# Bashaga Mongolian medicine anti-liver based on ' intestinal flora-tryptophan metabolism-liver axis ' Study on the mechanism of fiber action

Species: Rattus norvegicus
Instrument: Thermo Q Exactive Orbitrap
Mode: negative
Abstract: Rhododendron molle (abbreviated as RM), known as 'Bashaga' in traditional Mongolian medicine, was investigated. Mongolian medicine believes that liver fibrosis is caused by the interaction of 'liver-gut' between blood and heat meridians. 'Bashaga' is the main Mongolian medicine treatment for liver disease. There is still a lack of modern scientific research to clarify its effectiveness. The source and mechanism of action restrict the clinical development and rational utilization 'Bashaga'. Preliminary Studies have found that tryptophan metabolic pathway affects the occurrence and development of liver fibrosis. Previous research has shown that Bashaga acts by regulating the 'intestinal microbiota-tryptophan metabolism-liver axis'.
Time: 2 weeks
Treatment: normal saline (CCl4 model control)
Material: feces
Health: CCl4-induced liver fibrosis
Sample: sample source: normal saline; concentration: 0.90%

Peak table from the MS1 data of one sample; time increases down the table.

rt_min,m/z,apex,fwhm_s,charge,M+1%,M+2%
2.82,112.039,5.1e4,9,-,-,-
2.82,224.827,4.5e4,13,-,-,-
2.82,146.024,4.2e4,17,-,-,-
2.86,273.044,3.8e5,9,-,-,-
2.86,263.068,3.1e5,9,-,-,-
2.86,232.109,2.7e5,6,-,-,-
2.86,187.061,2.6e5,21,-,-,-
2.86,341.063,2.4e5,9,-,-,-
2.86,230.997,2.4e5,11,-,-,-
2.86,259.028,1.8e5,13,-,-,-
2.86,323.161,1.7e5,11,-,-,-
2.86,356.047,1.5e5,15,-,-,-
2.86,519.144,1.4e5,17,-,-,-
2.86,283.094,1.4e5,13,-,-,-
2.86,293.151,1.3e5,17,-,-,-
2.86,350.088,1.2e5,15,-,-,-
2.86,243.033,1.2e5,9,-,-,-
2.86,352.104,1.1e5,13,-,-,-
2.86,181.071,1.0e5,40,-,-,-
2.86,326.209,8.7e4,9,-,-,-
2.86,303.136,8.2e4,13,-,-,-
2.86,335.126,7.4e4,21,-,-,-
2.86,361.162,5.9e4,17,-,-,-
2.86,185.081,4.6e4,21,-,-,-
2.86,195.905,4.1e4,9,-,-,-
2.86,212.092,4.0e4,13,-,-,-
2.89,241.072,3.8e5,19,-,-,-
2.89,203.092,3.1e5,11,-,-,-
2.89,321.101,2.8e5,19,1,34,-
2.89,175.097,2.8e5,11,-,-,-
2.89,332.078,1.2e5,15,-,-,-
2.89,291.182,1.1e5,13,-,-,-
2.89,275.060,8.5e4,11,-,-,-
2.89,443.229,7.7e4,30,-,-,-
2.89,301.075,7.0e4,23,-,-,-
2.89,349.142,6.2e4,11,-,-,-
2.89,245.895,5.2e4,11,-,-,-
2.93,264.088,3.6e5,9,-,-,-
2.93,303.110,2.0e5,6,-,-,-
2.93,290.169,1.2e5,15,-,-,-
